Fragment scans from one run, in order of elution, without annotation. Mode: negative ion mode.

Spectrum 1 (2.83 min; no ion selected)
strong (>30%): 540.6 399.1
medium (5-30%): 804.6 553.0 532.0 480.2 472.0 461.2 418.5 388.3 362.2 321.0 302.0

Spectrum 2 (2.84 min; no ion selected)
strong (>30%): 540.4
medium (5-30%): 556.6 480.1 444.2 419.5 404.4 397.9 379.5 364.2 358.7 341.9 338.7

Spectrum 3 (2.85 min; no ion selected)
strong (>30%): 540.5
medium (5-30%): 530.4 480.4 463.1 378.8 368.3 358.9 341.8
weak (<5%): 392.4 321.6 315.4

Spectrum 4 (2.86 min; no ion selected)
strong (>30%): 540.4 323.3
medium (5-30%): 666.0 599.6 511.0 480.8 450.5 417.0 379.4 359.3 340.6 334.2 301.4

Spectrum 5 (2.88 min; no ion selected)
strong (>30%): 540.2 480.2
medium (5-30%): 485.3 466.0 358.4 342.9
weak (<5%): 802.5

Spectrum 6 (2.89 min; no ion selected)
strong (>30%): 540.2
medium (5-30%): 793.2 634.8 480.4 446.9 429.3 387.0 362.4 303.0
weak (<5%): 468.5 338.4 314.5

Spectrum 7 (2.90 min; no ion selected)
strong (>30%): 540.3 398.8 382.8 362.3 318.2
medium (5-30%): 511.1 480.7 444.5 406.2 386.3 355.4 332.0

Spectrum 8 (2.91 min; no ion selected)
strong (>30%): 540.2 428.1 354.3
medium (5-30%): 724.8 531.7 526.7 503.4 480.1 448.6 418.0 402.8 340.0
weak (<5%): 382.5

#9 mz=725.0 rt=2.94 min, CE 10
strong (>30%): 724.9 704.8 556.9 520.9 480.9
medium (5-30%): 684.9 644.9 600.8 501.0 475.0 452.9 450.9 436.9 387.2 360.9 325.1 319.0 299.0

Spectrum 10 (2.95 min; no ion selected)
strong (>30%): 540.3
medium (5-30%): 529.5 480.3 399.6 359.5 339.5 322.0 319.2
weak (<5%): 586.8 463.8 420.0 394.0

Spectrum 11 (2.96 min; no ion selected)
strong (>30%): 540.6 480.4 361.7 340.7 320.9
medium (5-30%): 370.4 314.3 301.6
weak (<5%): 378.5

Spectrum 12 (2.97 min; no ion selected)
strong (>30%): 540.3 480.1 404.5 359.0
medium (5-30%): 562.4 453.2 427.9 419.1 399.3 381.5 340.5

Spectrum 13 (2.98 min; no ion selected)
strong (>30%): 540.4 480.4 448.0 443.6 402.0 379.0
medium (5-30%): 430.2 424.0 405.3 388.0 340.0 315.4
weak (<5%): 410.5

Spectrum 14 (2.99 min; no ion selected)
strong (>30%): 540.2
medium (5-30%): 531.9 491.0 419.0
weak (<5%): 480.3 424.8 358.2

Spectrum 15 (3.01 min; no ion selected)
strong (>30%): 540.5
medium (5-30%): 480.4 434.4 360.8 339.7 334.5 320.6 314.9
weak (<5%): 443.0

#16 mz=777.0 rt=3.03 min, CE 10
strong (>30%): 776.9 758.8 756.9 737.0 716.8 608.9 593.0 572.9 552.9 532.9 527.0 465.0 415.0 390.9 377.0 359.0 340.9 315.1

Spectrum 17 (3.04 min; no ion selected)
strong (>30%): 540.2 399.0
medium (5-30%): 452.7 428.7 359.1 316.1
weak (<5%): 304.0

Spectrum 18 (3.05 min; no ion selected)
strong (>30%): 540.4
medium (5-30%): 533.0 412.6 358.7 338.2 320.2
weak (<5%): 406.0 354.5 342.4

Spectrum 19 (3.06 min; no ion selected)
strong (>30%): 540.6
medium (5-30%): 480.6 429.0 405.4 358.8 346.6
weak (<5%): 487.7 389.2 324.0

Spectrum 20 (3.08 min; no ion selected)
strong (>30%): 540.4
medium (5-30%): 528.7 480.3 428.0 405.4 385.4 358.9 301.3
weak (<5%): 532.5

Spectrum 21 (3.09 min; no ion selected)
strong (>30%): 540.5 468.5
medium (5-30%): 572.2 506.3 486.5 480.3 463.2 445.2 407.0 393.0 358.8 341.4 321.0 302.0

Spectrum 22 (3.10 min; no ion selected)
strong (>30%): 540.5
medium (5-30%): 479.7 462.9 452.8 430.1 418.2 397.4 380.7 315.0 301.2

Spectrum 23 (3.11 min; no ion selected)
strong (>30%): 540.3
medium (5-30%): 480.4 436.5 359.1 323.0
weak (<5%): 532.1 425.4 387.0

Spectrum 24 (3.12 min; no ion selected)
strong (>30%): 540.4 452.3
medium (5-30%): 692.0 578.0 531.8 491.0 480.0 380.0 334.2 322.3 301.2
weak (<5%): 444.8 367.4 358.3

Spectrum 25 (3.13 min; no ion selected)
strong (>30%): 540.4
medium (5-30%): 546.0 480.1 444.4 427.7 403.6 380.0 358.8 344.0 332.8

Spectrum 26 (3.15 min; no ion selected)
strong (>30%): 540.2 358.3
medium (5-30%): 693.8 552.0 532.3 480.8 469.8 463.0 427.2 391.2 378.0 364.5 320.4

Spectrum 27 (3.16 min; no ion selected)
strong (>30%): 540.3 359.0
medium (5-30%): 531.5 487.0 480.1 463.7 422.0 378.8 322.3
weak (<5%): 387.3

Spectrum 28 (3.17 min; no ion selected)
strong (>30%): 670.6 540.8 533.0 490.1 480.0 452.0 443.3 436.6 340.4 319.3
medium (5-30%): 648.3 406.8 390.0 302.0
weak (<5%): 375.5

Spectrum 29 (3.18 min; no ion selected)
strong (>30%): 540.5 452.8 379.0
medium (5-30%): 480.1 443.6 386.6 367.8 354.3 340.4 323.7 301.2

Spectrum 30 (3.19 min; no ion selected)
strong (>30%): 717.1 540.3 452.1 400.0 358.7
medium (5-30%): 532.3 524.5 480.7 385.6 366.4 304.6

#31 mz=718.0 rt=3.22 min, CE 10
strong (>30%): 718.0 650.0 631.9 617.9 575.8 573.9 526.0 513.9 470.0 460.9 443.9 430.0 420.0 418.9 402.1 401.1 393.9 353.9

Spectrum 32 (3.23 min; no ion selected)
strong (>30%): 541.0 359.1
medium (5-30%): 586.1 397.2 377.2 338.5 321.0 316.2 302.0

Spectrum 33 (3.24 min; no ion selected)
strong (>30%): 540.6 444.0
medium (5-30%): 574.5 481.5 469.3 405.7 358.9 324.3 314.5 302.2
weak (<5%): 437.5

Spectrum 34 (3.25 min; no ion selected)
strong (>30%): 540.2 339.2 320.0
medium (5-30%): 535.0 410.4 387.1 382.5 362.8

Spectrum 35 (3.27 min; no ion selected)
strong (>30%): 540.2 339.0
medium (5-30%): 574.9 497.2 488.4 480.1 427.7 404.6 358.0
weak (<5%): 444.0 399.5

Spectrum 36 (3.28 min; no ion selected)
strong (>30%): 540.1
medium (5-30%): 451.2 404.8 359.5 302.8
weak (<5%): 683.7 524.6 465.4 444.2 398.6

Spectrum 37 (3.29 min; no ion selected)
strong (>30%): 540.4 380.0 358.8
medium (5-30%): 481.0 449.9 436.0 319.4 303.4

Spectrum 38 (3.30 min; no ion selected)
strong (>30%): 540.4 358.8
medium (5-30%): 480.3 472.2 451.5 444.6 437.0 427.9 406.8 387.4 337.3 331.0 322.5 301.6
weak (<5%): 580.3

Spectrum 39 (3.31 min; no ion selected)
strong (>30%): 540.2 532.1 480.2
medium (5-30%): 557.4 496.8 335.4

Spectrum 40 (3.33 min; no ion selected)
strong (>30%): 540.0 342.3
medium (5-30%): 480.2 452.5 430.2 422.6 358.6 322.9 302.4
weak (<5%): 557.2 533.8 443.8

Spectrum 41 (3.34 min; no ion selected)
strong (>30%): 540.2 419.0 400.7 321.9
medium (5-30%): 547.0 451.5 422.9 378.8 359.0

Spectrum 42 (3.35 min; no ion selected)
strong (>30%): 540.3 532.1 358.7 320.0 312.7
medium (5-30%): 492.3 480.6 398.1 386.4

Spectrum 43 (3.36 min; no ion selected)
strong (>30%): 540.3 480.1 432.8 306.0
medium (5-30%): 491.6 452.1 445.7 428.4 420.6 400.2 358.9 351.5 340.0
weak (<5%): 388.5

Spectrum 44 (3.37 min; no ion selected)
strong (>30%): 540.4
medium (5-30%): 743.3 480.4 452.2 401.0 363.5 359.1 355.5 301.1
weak (<5%): 898.7 438.5 422.5

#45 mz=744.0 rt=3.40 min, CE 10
strong (>30%): 743.9 620.0 486.9 477.9 475.9 456.0 452.9 431.9 426.9 383.0 372.0 360.1 345.0 330.9
medium (5-30%): 590.9 499.9 423.0 324.0

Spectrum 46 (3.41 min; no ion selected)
strong (>30%): 540.6 446.0 321.3
medium (5-30%): 552.4 515.5 452.1 423.4 406.0 401.0 362.6 358.5 339.4

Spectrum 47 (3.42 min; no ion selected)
strong (>30%): 540.2 491.6 445.9
medium (5-30%): 480.7 470.8 464.0 419.2 400.8 322.7 318.4 315.2
weak (<5%): 586.3

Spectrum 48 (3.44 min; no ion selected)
strong (>30%): 540.6 359.0
medium (5-30%): 480.1 348.0 344.8 334.3 301.4
weak (<5%): 322.8

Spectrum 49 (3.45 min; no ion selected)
strong (>30%): 540.2 359.0 303.7
medium (5-30%): 532.3 462.5 451.9 419.0 402.7 385.0
weak (<5%): 490.3

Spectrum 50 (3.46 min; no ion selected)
strong (>30%): 540.3
medium (5-30%): 545.8 532.0 480.1 452.0 378.7 344.7 341.4 319.3 304.8

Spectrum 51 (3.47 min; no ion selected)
strong (>30%): 540.5 480.2
medium (5-30%): 488.7 444.0 398.6 378.0 358.6 320.7

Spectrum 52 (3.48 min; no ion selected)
strong (>30%): 613.0 540.7 359.0
medium (5-30%): 511.0 489.3 480.7 443.0 424.8 390.5 338.7 319.4

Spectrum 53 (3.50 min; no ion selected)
strong (>30%): 540.3 446.0
medium (5-30%): 821.4 485.2 480.3 358.6 351.2

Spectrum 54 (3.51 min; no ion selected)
strong (>30%): 540.1 480.5 321.5
medium (5-30%): 473.0 444.8 421.2 412.0 368.9 358.4 341.5 336.3

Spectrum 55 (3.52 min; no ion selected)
strong (>30%): 540.7 491.4 480.3 368.1 337.9 301.7
medium (5-30%): 454.0 422.0 400.0 328.8 319.1

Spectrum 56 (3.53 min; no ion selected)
strong (>30%): 540.4 531.7
medium (5-30%): 587.6 512.2 492.5 443.5 427.3 423.0 411.5 406.0 387.2 377.2 358.3 302.1

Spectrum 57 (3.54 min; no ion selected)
strong (>30%): 589.3 540.2 376.7
medium (5-30%): 480.1 436.0 410.4 364.0 358.8
weak (<5%): 444.3

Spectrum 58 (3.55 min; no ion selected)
strong (>30%): 540.6 416.9 342.0
medium (5-30%): 532.1 480.6 454.0 443.2 427.8 386.8 358.7 302.4
weak (<5%): 314.5

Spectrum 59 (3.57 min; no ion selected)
strong (>30%): 540.6
medium (5-30%): 558.7 513.8 480.9 443.7 417.9 402.8 398.0 358.3 342.3 323.7 303.3
weak (<5%): 362.7

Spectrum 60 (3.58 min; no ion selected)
strong (>30%): 540.2 358.9
medium (5-30%): 532.8 491.0 480.2 428.0 378.8 341.8 334.5

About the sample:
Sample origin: Mus musculus
MS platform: ABI Sciex 5500 QTrap
Time: embryonic day 18.5
Material: embryonic eye lens
Method: precursor scan 255, negative mode, C18
Genotype: wild type
This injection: sample source: Eye lens tissue; chromatography: Reversed phase; Thermo Accucore C18 (100 x 4.6mm, 2um)
Title: Deficiency in glutathione peroxidase 4 (GPX4) results in abnormal lens development and newborn cataract
Repository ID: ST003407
